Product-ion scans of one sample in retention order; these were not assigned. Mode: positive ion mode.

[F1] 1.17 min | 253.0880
(195.0354,999)
(116.9678,802)
(59.0629,366)
(253.0910,135)
(88.9370,48)
(134.9788,39)
(114.9518,35)

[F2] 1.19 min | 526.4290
(385.2715,999)
(327.2004,532)
(133.0861,241)
(491.3602,123)
(131.0839,108)
(509.3692,100)
(327.2198,90)
(249.1799,70)
(267.1899,70)
(383.9895,65)
(109.0963,58)
(145.1007,53)
(227.1979,50)
(470.1290,48)
(177.1067,44)

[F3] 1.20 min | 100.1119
(55.0571,999)
(83.0872,805)
(100.1141,559)
(53.0423,47)

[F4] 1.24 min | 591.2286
(195.0354,999)
(532.2449,124)
(591.2372,114)
(116.9682,64)
(397.2915,35)
(134.9735,33)

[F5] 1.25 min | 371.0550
(371.0594,999)
(195.0329,995)
(116.9675,308)
(329.0022,264)
(311.0032,193)
(59.0618,145)
(353.0365,137)
(318.2704,130)
(279.2485,122)
(134.9828,106)
(292.9982,62)
(268.2555,60)
(252.9536,58)
(329.0188,33)

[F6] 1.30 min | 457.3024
(457.3023,999)
(59.0632,694)
(399.2480,383)
(404.3267,193)
(232.9828,171)
(403.3381,128)
(396.9854,127)
(314.9721,111)
(296.2923,110)
(180.9752,108)
(256.9693,103)
(353.0344,90)
(123.0809,71)
(88.0779,68)
(161.1249,61)
(341.2271,59)
(60.0670,56)
(397.2096,32)
(161.1339,30)
(83.0900,29)
(316.9788,28)
(133.1008,28)

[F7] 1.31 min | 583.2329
(195.0356,999)
(371.0549,774)
(389.0624,287)
(524.2313,137)
(565.0847,125)
(565.1274,74)
(116.9677,68)
(329.0036,58)
(299.1431,34)
(523.2363,34)
(311.0330,33)
(104.1070,32)
(297.1400,30)

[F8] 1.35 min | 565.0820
(371.0513,999)
(195.0360,260)
(329.0081,120)
(565.0864,94)
(414.2054,50)
(116.9709,43)
(133.0692,38)

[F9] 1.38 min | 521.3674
(184.0735,999)
(503.3305,431)
(185.0763,267)
(104.1078,197)
(125.0001,71)
(105.1114,48)
(338.2804,42)
(519.6810,39)
(86.0978,37)

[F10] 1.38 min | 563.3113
(563.3059,999)
(546.2574,222)
(560.2693,112)
(533.7981,110)
(104.1196,97)
(184.0752,97)
(442.9484,50)

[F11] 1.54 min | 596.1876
(579.1670,999)
(523.1013,375)
(596.1950,269)
(534.2826,91)
(359.0833,80)
(497.3411,68)
(493.0865,66)
(117.0098,60)
(478.2531,42)
(467.0474,36)
(415.1426,32)

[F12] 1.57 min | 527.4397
(527.4369,999)
(59.0633,234)
(510.4101,39)
(133.0863,32)
(327.1935,30)
(328.2040,26)
(468.2655,21)
(510.3719,18)
(426.1545,17)
(328.2144,15)
(327.2206,15)
(238.9993,13)
(510.4325,12)
(89.0585,11)
(184.0701,11)
(467.1750,11)
(177.1149,9)
(155.0175,8)

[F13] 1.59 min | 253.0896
(195.0364,999)
(116.9685,703)
(59.0630,368)
(253.0887,96)
(134.9785,60)

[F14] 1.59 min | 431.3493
(237.0832,999)
(195.0355,688)
(431.3518,523)
(59.0639,344)
(116.9677,250)
(134.9807,60)
(251.1913,33)

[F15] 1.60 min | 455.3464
(455.3431,999)
(59.0626,290)
(314.2747,267)
(420.3356,104)
(313.2747,95)
(261.1036,76)
(335.0511,74)
(195.0335,56)
(438.3405,56)
(419.3611,55)
(438.3884,42)
(437.3430,42)
(397.3418,40)
(150.0172,33)
(425.7289,28)
(232.9786,21)
(100.1121,20)
(394.9626,13)

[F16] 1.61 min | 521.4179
(195.0355,999)
(184.0734,858)
(521.4204,571)
(462.2509,430)
(503.3233,368)
(104.1086,282)
(185.0769,240)
(116.9680,163)
(504.3077,151)
(503.3673,136)
(503.4207,121)
(485.3931,119)
(503.3983,91)
(86.0939,69)
(503.3392,68)
(134.9754,63)
(462.2760,58)
(125.0018,52)
(335.2185,49)
(83.0541,43)
(435.1587,42)
(375.3760,39)
(195.1557,38)

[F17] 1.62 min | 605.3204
(547.3534,999)
(605.3223,892)
(217.0157,250)
(411.0459,210)
(588.4149,143)
(184.0733,115)
(546.3578,89)
(59.0623,84)
(529.3495,76)
(185.0732,46)
(545.2721,45)
(104.1078,31)

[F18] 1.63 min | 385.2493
(59.0629,999)
(385.2464,694)
(333.2665,72)
(211.1642,38)

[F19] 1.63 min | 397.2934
(397.2904,999)
(271.1532,620)
(149.0258,216)
(150.0277,191)
(296.1967,154)
(380.2163,141)
(256.9674,134)
(165.0892,129)
(263.1270,118)
(135.0788,117)
(277.0234,102)
(295.0361,96)
(199.1189,79)
(89.0612,72)
(250.0822,71)
(133.0647,64)
(314.9799,59)
(57.0734,55)
(85.0272,41)
(337.1261,41)
(271.1762,37)
(119.0876,37)
(101.0576,34)
(207.1057,32)
(203.1017,32)
(183.1024,30)
(361.3059,21)
(81.0700,20)

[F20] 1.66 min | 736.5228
(736.5157,999)
(719.4894,184)
(676.2819,134)
(618.1860,60)
(496.3270,48)
(542.3199,42)
(617.2220,42)
(261.2291,38)
(133.0831,32)
(459.2389,23)
(89.0627,21)
(719.5196,19)
(616.2599,18)
(674.3039,13)
(573.1677,12)
(459.2517,10)
(177.1089,10)
(177.1240,10)
(71.0859,8)
(87.0477,7)
(678.4276,6)

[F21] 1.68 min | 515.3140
(515.3125,999)
(478.3274,157)
(104.1071,130)
(431.1872,84)
(485.7813,73)
(478.2543,52)
(162.9482,45)
(513.6735,30)
(240.1024,28)
(313.2779,28)
(184.0736,24)
(475.2179,24)
(290.9367,22)
(496.3424,22)
(192.9551,20)
(485.8054,17)
(419.1783,16)
(236.9804,13)
(181.0246,13)
(513.7256,12)
(476.7776,12)
(316.9641,12)
(475.1960,11)
(260.9337,11)
(295.1926,10)
(330.2127,10)
(454.8990,9)
(89.0680,9)

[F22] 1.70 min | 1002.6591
(1002.6514,999)
(991.6866,331)
(496.3398,156)
(518.3208,108)
(534.3035,54)
(534.2792,31)
(992.6338,24)
(478.3185,22)
(184.0730,21)
(497.3208,17)
(496.3856,17)
(104.1102,13)
(459.2279,12)
(942.4788,11)

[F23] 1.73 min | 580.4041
(522.3546,999)
(184.0735,286)
(504.3443,48)

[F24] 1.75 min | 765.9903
(518.3231,999)
(459.2505,347)
(765.9800,130)
(519.3228,41)

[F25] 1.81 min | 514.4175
(514.4125,999)
(497.3974,817)
(443.3642,461)
(329.2059,430)
(100.1119,354)
(119.0893,274)
(433.4052,190)
(415.2249,186)
(328.2044,165)
(83.0875,158)
(133.0853,158)
(443.3914,154)
(327.1978,149)
(410.1503,148)
(461.3875,137)
(89.0564,121)
(461.4030,118)
(327.2097,99)
(135.0800,85)
(221.1486,81)
(497.4258,81)
(479.4007,80)
(461.3394,78)
(178.1175,73)
(134.0882,63)
(415.2057,56)
(135.0948,42)

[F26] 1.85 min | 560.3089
(560.3051,999)
(501.2412,190)
(543.3853,69)
(104.1075,42)
(504.2757,28)
(543.4515,16)
(403.2332,15)
(281.2456,13)
(305.2463,12)
(558.5368,11)
(282.2567,9)
(321.2119,8)
(133.0861,8)
(319.2765,8)
(558.6139,7)
(445.2014,7)
(339.2360,6)
(86.0956,6)
(525.4551,6)
(315.1776,6)

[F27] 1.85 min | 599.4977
(599.4943,999)
(195.0349,307)
(59.0620,192)
(237.0805,57)
(582.2012,29)
(582.2538,21)
(544.3403,17)
(116.9657,16)
(343.1897,14)
(582.2360,12)
(582.4697,12)
(104.1059,11)
(217.0370,10)

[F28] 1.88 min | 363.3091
(195.1246,999)
(346.0169,728)
(242.9666,382)
(151.1044,331)
(133.0850,198)
(241.0225,152)
(89.0589,139)
(260.9989,119)
(196.0358,103)
(98.9727,97)
(133.0786,85)
(258.0393,79)
(242.9490,76)
(242.0051,76)
(346.3061,46)
(346.0540,46)
(195.0372,34)

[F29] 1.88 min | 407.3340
(407.3308,999)
(325.2051,822)
(325.2185,493)
(298.1004,354)
(195.0365,310)
(149.0332,292)
(239.1485,264)
(207.0399,197)
(71.0891,173)
(390.1195,135)
(347.1746,127)
(149.0224,125)
(325.2663,123)
(133.0904,118)
(59.0619,105)
(224.0578,102)
(155.0058,85)
(89.0649,81)
(104.9951,70)
(89.0577,64)
(59.0890,53)
(224.0778,51)
(223.0586,51)
(217.0148,50)
(211.1668,50)
(208.0244,49)
(208.0366,49)
(133.0836,39)

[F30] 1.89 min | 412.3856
(217.0186,999)
(218.0215,896)
(232.9868,542)
(100.1137,494)
(292.9987,494)
(59.0629,410)
(352.0564,169)
(311.0242,139)
(293.1796,87)
(352.0337,85)
(148.8989,83)
(377.3679,66)
(250.9959,45)
(83.0854,41)

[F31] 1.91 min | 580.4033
(522.3544,999)
(184.0730,138)
(580.4070,121)
(504.3442,77)
(104.1076,31)

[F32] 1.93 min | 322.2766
(262.9818,999)
(305.2835,670)
(305.2515,669)
(97.9909,569)
(287.2379,487)
(195.0330,401)
(158.0479,241)

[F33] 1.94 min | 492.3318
(475.2986,999)
(363.1780,700)
(419.2305,466)
(475.1941,449)
(377.0827,211)
(251.0456,205)
(307.1087,163)
(475.3203,155)
(321.0258,148)
(212.1415,131)
(147.0270,118)
(433.1642,78)
(475.3821,74)
(175.0214,59)
(327.7292,54)
(88.0739,53)
(475.3625,49)
(204.9830,43)
(88.0822,42)
(307.1266,39)
(298.2461,39)
(86.0967,35)
(100.1113,34)
(211.1291,33)
(457.3706,32)

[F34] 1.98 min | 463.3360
(463.3374,999)
(59.0630,814)
(359.1947,386)
(342.0003,138)
(195.0306,101)
(325.9942,77)
(403.2072,64)
(195.0456,59)
(319.1996,57)
(319.2198,57)
(343.1990,39)
(341.0350,39)
(100.1107,32)

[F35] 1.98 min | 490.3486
(490.3436,999)
(59.0627,316)
(432.3131,65)
(296.1222,40)
(472.3691,34)
(430.2585,32)
(195.0328,11)

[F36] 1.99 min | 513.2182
(513.2213,999)
(232.9825,137)
(319.1901,134)
(195.0345,113)
(184.0704,88)
(185.0750,72)
(148.8871,52)
(495.3354,45)
(250.9860,39)
(186.0797,36)
(495.3628,30)
(146.8712,26)
(105.1107,21)
(104.1064,20)
(124.9979,15)
(478.4049,15)
(453.2919,14)
(241.0988,14)
(86.1029,8)
(116.9733,7)
(460.3770,7)
(187.0828,6)
(496.4324,5)
(496.4576,5)
(495.3780,5)

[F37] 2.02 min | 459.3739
(459.3780,999)
(59.0624,519)
(401.2205,196)
(371.1604,90)
(59.0736,77)
(265.1081,61)
(195.0450,39)
(338.9846,34)
(442.3263,29)
(339.1783,17)

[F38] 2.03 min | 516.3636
(516.3589,999)
(457.2841,423)
(457.3096,149)
(104.1087,62)
(413.2620,39)
(333.2960,35)
(499.3535,29)
(195.0390,27)
(161.0294,24)
(131.0112,22)
(445.3942,14)
(396.1286,13)

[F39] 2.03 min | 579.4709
(579.4784,999)
(480.3343,498)
(59.0627,288)
(561.4931,278)
(385.2897,259)
(355.2186,166)
(195.0351,161)
(519.2673,150)
(253.0835,140)
(548.3386,137)
(485.2655,129)
(480.3658,129)
(325.2144,119)
(238.9978,113)
(519.2776,100)
(519.2574,67)
(337.2018,54)
(325.2222,53)
(279.1173,49)
(217.0116,43)
(521.3306,33)
(519.2316,33)
(104.1083,15)

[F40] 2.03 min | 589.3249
(589.3235,999)
(395.0724,142)
(59.0632,113)
(201.0450,64)
(395.2713,43)
(531.2848,32)
(532.3297,29)
(529.2927,29)
(195.0407,21)
(529.3219,19)
(529.1044,16)
(445.2706,11)
(444.3538,11)
(529.0930,9)
(427.0140,9)
(483.1437,9)
(251.2111,9)
(395.1040,8)
(319.1999,7)
(443.0042,6)

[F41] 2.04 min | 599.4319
(319.1963,999)
(195.0363,911)
(59.0629,221)
(337.2096,180)
(512.3602,151)
(405.2365,117)
(539.3281,93)
(116.9686,86)
(217.0260,78)
(510.3638,75)
(436.2528,70)
(533.3461,58)
(512.3447,57)
(184.0746,55)
(104.1072,53)
(539.1832,46)
(185.0711,45)
(479.1809,44)
(459.2687,43)
(435.1732,42)
(405.1071,40)
(256.2377,40)
(581.4475,36)

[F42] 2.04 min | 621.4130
(427.2687,999)
(522.3550,344)
(217.0191,341)
(184.0736,324)
(240.1342,261)
(269.1320,226)
(283.1552,195)
(517.1570,172)
(604.4851,155)
(427.0223,139)
(603.0175,132)
(427.3436,131)
(561.3911,130)
(232.9831,112)
(381.2635,103)
(156.0399,87)
(324.9088,76)
(185.0752,72)
(239.1255,65)
(504.2664,57)
(169.0451,55)
(285.1360,53)
(195.0381,53)
(385.2869,50)
(325.2051,46)
(561.3216,45)
(561.3474,45)
(526.1948,43)

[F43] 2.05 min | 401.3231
(383.3115,999)
(341.0857,505)
(240.2329,498)
(289.0678,258)
(340.9821,206)
(343.2799,150)
(59.0619,124)
(141.0513,120)
(343.0937,112)
(207.1520,87)
(107.0856,63)
(232.9795,62)
(57.0350,61)
(247.2443,32)

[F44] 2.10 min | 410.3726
(410.3728,999)
(59.0627,450)
(149.0226,284)
(393.2240,77)
(261.1515,43)
(279.1570,33)
(352.3239,31)
(375.2420,30)
(113.1319,23)
(167.0346,19)
(393.3203,19)
(151.0769,19)
(392.3267,18)
(374.3141,18)
(294.2154,17)
(83.0874,14)
(115.0761,14)

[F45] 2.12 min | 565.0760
(371.0531,999)
(195.0356,290)
(329.0076,133)
(310.9961,76)
(353.0386,46)
(268.9551,42)
(116.9672,36)

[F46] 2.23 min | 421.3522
(239.1466,999)
(421.3489,780)
(300.9857,501)
(239.1661,372)
(195.1255,358)
(275.0099,319)
(256.9981,309)
(154.9329,274)
(338.9688,266)
(262.9848,234)
(257.0215,231)
(172.9410,211)
(133.0856,204)
(240.9805,199)
(214.9435,188)
(326.0258,174)
(151.1034,158)
(259.9546,155)
(256.9755,154)
(214.9610,141)
(59.0674,123)
(256.9625,103)
(241.0484,100)
(198.9579,90)
(180.9739,86)
(89.0612,73)
(338.9515,59)
(326.0717,58)

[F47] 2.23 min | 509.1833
(509.1853,999)
(453.1129,166)
(223.0471,80)
(104.1055,76)
(271.2135,66)
(184.0752,52)
(335.1712,44)
(279.1228,37)
(453.1304,34)
(443.3449,34)
(321.0165,33)
(105.1090,31)
(507.5555,27)
(125.0033,26)
(448.9865,26)
(147.1173,24)
(215.1395,24)
(205.0314,23)
(397.0427,16)
(453.1404,9)

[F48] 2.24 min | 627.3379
(627.3460,999)
(97.0784,507)
(610.2638,287)
(433.2813,88)
(554.2264,75)
(610.4761,52)
(531.2674,49)
(217.0103,47)
(435.2135,44)
(433.3195,44)
(59.0627,36)
(239.0040,33)
(195.0379,29)
(237.0802,16)

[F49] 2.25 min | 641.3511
(111.0931,999)
(641.3564,477)
(371.0468,256)
(195.0364,243)
(371.0792,221)
(253.0919,173)
(447.3358,128)
(217.0172,89)
(537.2354,84)
(531.2642,56)

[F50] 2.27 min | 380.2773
(250.1807,999)
(221.1808,793)
(193.1436,646)
(222.1448,550)
(266.1694,430)
(251.0438,353)
(238.1401,316)
(81.0196,295)
(378.2451,260)
(178.1236,243)
(363.3166,238)
(249.1704,225)
(195.1223,224)
(192.1331,222)
(94.0291,220)
(334.2737,195)
(363.2944,153)
(149.0204,152)
(378.2871,139)
(136.0709,125)
(133.0870,123)
(217.0151,118)
(206.1651,115)
(220.1677,106)
(89.0613,101)
(300.1989,93)
(164.1073,91)
(278.9883,89)

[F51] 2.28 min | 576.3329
(576.3275,999)
(531.2742,562)
(119.0855,253)
(263.1291,145)
(397.1971,112)
(133.0655,69)
(411.1792,49)
(235.1511,31)
(135.0843,24)
(199.1115,22)
(397.2164,18)

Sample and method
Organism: Homo sapiens
Study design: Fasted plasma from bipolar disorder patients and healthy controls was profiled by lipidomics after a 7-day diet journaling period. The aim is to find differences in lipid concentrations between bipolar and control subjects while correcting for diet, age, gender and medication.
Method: positive mode QTOF
Clinical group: healthy control
Material: fasted plasma
Study: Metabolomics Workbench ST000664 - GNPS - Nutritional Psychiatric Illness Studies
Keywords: Metabolomics Workbench, ST000664, MS analysis
